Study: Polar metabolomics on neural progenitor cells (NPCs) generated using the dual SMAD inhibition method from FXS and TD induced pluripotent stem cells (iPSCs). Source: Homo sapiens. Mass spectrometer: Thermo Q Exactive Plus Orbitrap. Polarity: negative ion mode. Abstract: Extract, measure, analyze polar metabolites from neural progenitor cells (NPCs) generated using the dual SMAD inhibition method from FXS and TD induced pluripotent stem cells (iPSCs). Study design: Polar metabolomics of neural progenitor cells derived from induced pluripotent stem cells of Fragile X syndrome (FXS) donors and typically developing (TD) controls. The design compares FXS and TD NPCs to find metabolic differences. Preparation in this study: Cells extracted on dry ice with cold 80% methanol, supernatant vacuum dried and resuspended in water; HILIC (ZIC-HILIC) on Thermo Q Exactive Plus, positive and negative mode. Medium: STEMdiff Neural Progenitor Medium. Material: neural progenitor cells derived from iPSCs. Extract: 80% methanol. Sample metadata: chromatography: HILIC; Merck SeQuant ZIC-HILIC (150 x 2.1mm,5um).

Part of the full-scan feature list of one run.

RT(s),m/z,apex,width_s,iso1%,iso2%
235,108.027,1.4e5,11,-,-
235,298.914,1.3e5,59,-,-
237,136.990,1.8e5,16,-,-
237,182.963,1.8e5,53,-,-
237,209.067,1.7e5,23,-,-
237,156.040,1.6e5,33,-,-
237,125.054,1.5e5,21,-,-
237,101.034,1.5e5,11,-,-
237,129.029,1.4e5,7,-,-
238,117.019,9.5e5,21,-,-
238,147.030,8.8e5,31,-,-
238,239.105,5.9e5,11,-,-
238,243.100,5.9e5,31,-,-
238,240.089,4.1e5,6,-,-
238,230.068,4.0e5,26,-,-
238,118.003,3.8e5,24,-,-
238,106.044,3.8e5,10,-,-
238,257.116,3.5e5,11,-,-
238,84.044,3.4e5,48,-,-
238,253.084,3.4e5,3,-,-
238,141.029,3.3e5,123,-,-
238,124.058,3.2e5,38,-,-
238,217.084,3.2e5,20,-,-
238,264.100,2.9e5,19,-,-
238,164.057,2.7e5,47,-,-
238,176.093,2.7e5,11,-,-
238,267.100,2.6e5,26,-,-
238,222.078,2.5e5,22,-,-
238,187.081,2.5e5,21,-,-
238,199.098,2.3e5,24,-,-
238,216.052,2.3e5,50,-,-
238,189.089,2.2e5,30,-,-
238,188.082,2.2e5,11,-,-
238,153.041,2.1e5,16,-,-
238,181.072,2.1e5,46,-,-
238,188.046,2.0e5,13,-,-
238,176.065,1.9e5,31,-,-
238,174.030,1.9e5,37,-,-
238,201.041,1.9e5,19,-,-
238,131.060,1.9e5,36,-,-
238,186.066,1.7e5,17,-,-
238,252.088,1.7e5,19,-,-
238,202.109,1.7e5,13,-,-
238,166.025,1.7e5,21,-,-
238,126.066,1.7e5,21,-,-
238,185.057,1.6e5,11,-,-
238,162.041,1.5e5,7,-,-
238,226.092,1.5e5,10,-,-
238,109.051,1.5e5,10,-,-
238,147.075,1.5e5,26,-,-
238,112.998,1.5e5,10,-,-
238,308.127,1.4e5,19,-,-
239,162.022,9.8e5,19,-,-
239,192.033,6.0e5,20,24,-
239,198.954,2.3e5,91,-,-
239,175.098,1.4e5,13,-,-
241,172.070,3.7e5,31,-,-
241,148.014,1.7e5,23,-,-
241,207.052,1.6e5,27,-,-
241,185.111,1.4e5,53,-,-
241,82.048,1.3e5,21,-,-
241,96.968,1.3e5,10,-,-
242,132.039,3.3e5,30,-,-
242,215.104,2.2e5,31,-,-
242,214.109,2.1e5,27,-,-
242,119.048,2.0e5,27,-,-
242,192.088,1.8e5,27,-,-
242,163.069,1.8e5,21,-,-
242,163.025,1.7e5,27,-,-
242,280.095,1.6e5,62,-,-
242,103.029,1.5e5,27,-,-
242,224.057,1.5e5,13,-,-
242,188.065,1.4e5,14,-,-
242,143.070,1.4e5,7,-,-
242,217.109,1.4e5,27,-,-
247,134.046,2.6e5,10,-,-
247,326.066,2.0e5,16,-,-
248,394.066,2.9e5,14,-,-
249,103.039,2.4e5,26,-,-
249,101.034,1.4e5,10,-,-
251,220.084,3.0e5,9,-,-
251,106.043,2.7e5,10,-,-
251,192.077,2.5e5,26,-,-
251,239.068,2.3e5,19,-,-
251,154.025,2.2e5,23,-,-
251,186.041,2.1e5,49,-,-
251,215.057,2.0e5,26,-,-
251,204.052,1.9e5,10,-,-
251,250.084,1.8e5,5,-,-
251,83.032,1.7e5,14,-,-
251,190.081,1.7e5,27,-,-
251,181.051,1.5e5,11,-,-
251,112.998,1.4e5,7,-,-
251,283.095,1.3e5,16,-,-
252,304.084,2.9e5,20,-,-
252,170.071,1.9e5,24,-,-
252,126.066,1.4e5,14,-,-
254,117.019,6.9e5,4,-,-
254,79.955,1.8e5,10,-,-
254,192.041,1.6e5,11,-,-
255,463.192,1.1e6,20,-,-
255,260.094,6.4e5,21,14,-
255,167.045,1.6e5,11,-,-
257,431.189,1.4e5,27,-,-
257,91.039,1.4e5,16,-,-
257,464.195,2.2e5,18,-,-
258,220.090,2.7e5,6,-,-
258,212.074,1.9e5,20,-,-
258,498.041,1.8e5,17,-,-
258,182.963,1.6e5,47,-,-
259,440.215,3.4e5,14,-,-
259,410.113,2.9e5,12,23,-
259,543.186,1.5e5,16,37,-
259,71.012,1.4e5,16,-,-
261,189.003,4.9e5,16,-,-
261,103.998,1.9e5,121,-,-
261,166.025,1.5e5,20,-,-
261,249.055,2.3e5,18,13,-
261,224.057,1.3e5,6,-,-
262,110.974,7.8e5,14,-,-
262,107.049,3.7e5,228,-,-
262,186.041,2.1e5,20,-,-
262,220.110,2.0e5,6,-,-
264,106.044,2.7e5,6,-,-
264,124.058,2.6e5,24,-,-
264,110.071,1.5e5,21,-,-
264,103.029,1.5e5,8,-,-
265,322.077,1.1e6,21,-,-
265,461.194,4.7e5,16,28,-
265,444.203,3.4e5,12,-,-
265,321.081,2.8e5,21,-,-
265,548.178,1.9e5,14,-,-
265,445.200,1.3e6,13,20,4
265,549.174,3.8e5,11,24,-
265,244.099,2.4e5,17,-,-
266,164.057,2.9e5,8,-,-
266,127.014,2.5e5,13,-,-
266,154.025,2.4e5,13,-,-
266,85.003,2.4e5,30,-,-
266,167.045,1.9e5,16,-,-
268,146.081,6.1e5,24,-,-
268,400.054,5.0e5,25,20,-
268,219.100,2.5e5,20,-,-
268,102.055,1.7e5,57,-,-
268,281.099,3.1e5,24,-,-
269,110.043,8.4e5,60,-,-
269,115.014,7.4e5,24,-,-
269,104.024,6.6e5,30,-,-
269,76.987,5.9e5,13,-,-
269,109.003,4.3e5,13,-,-
269,218.094,3.7e5,18,-,-
269,118.003,3.6e5,23,-,-
269,132.029,3.3e5,8,-,-
269,134.046,3.2e5,58,-,-
269,180.041,3.0e5,33,-,-
269,243.081,2.8e5,18,-,-
269,119.048,2.4e5,24,-,-
269,181.072,2.0e5,26,-,-
269,107.060,2.0e5,28,-,-
269,96.019,1.9e5,7,-,-
269,129.029,1.9e5,30,-,-
269,195.052,1.8e5,26,-,-
269,190.081,1.8e5,26,-,-
269,142.061,1.7e5,17,-,-
269,101.982,1.7e5,6,-,-
269,192.041,1.6e5,21,-,-
269,174.086,1.6e5,11,-,-
269,174.049,1.6e5,17,-,-
269,215.105,1.4e5,13,-,-
269,139.069,1.4e5,6,-,-
269,143.081,1.3e5,6,-,-
271,117.019,7.5e5,16,-,-
271,100.998,4.7e5,9,-,-
271,459.196,4.4e5,14,20,-
271,174.030,1.8e5,18,-,-
271,204.052,1.7e5,31,-,-
271,175.025,1.6e5,11,-,-
271,148.014,1.6e5,13,-,-
271,185.111,1.5e5,20,-,-
272,220.084,3.0e5,5,-,-
272,178.072,3.0e5,16,-,-
272,206.068,2.9e5,20,-,-
272,216.052,2.4e5,14,-,-
272,192.088,2.1e5,31,-,-
272,108.027,1.9e5,20,-,-
272,254.080,1.9e5,19,-,-
272,179.093,1.9e5,10,-,-
272,160.087,1.8e5,7,-,-
272,199.081,1.8e5,37,-,-
272,170.071,1.8e5,20,-,-
272,201.041,1.8e5,18,-,-
272,178.081,1.7e5,24,-,-
272,145.059,1.3e5,10,-,-
272,120.032,1.3e5,7,-,-
275,240.085,9.4e5,20,8,-
275,262.067,3.0e5,17,-,-
275,302.065,1.8e5,7,-,-
275,256.059,1.4e5,13,-,-
276,82.953,1.2e6,11,-,-
276,84.950,4.3e5,11,-,-
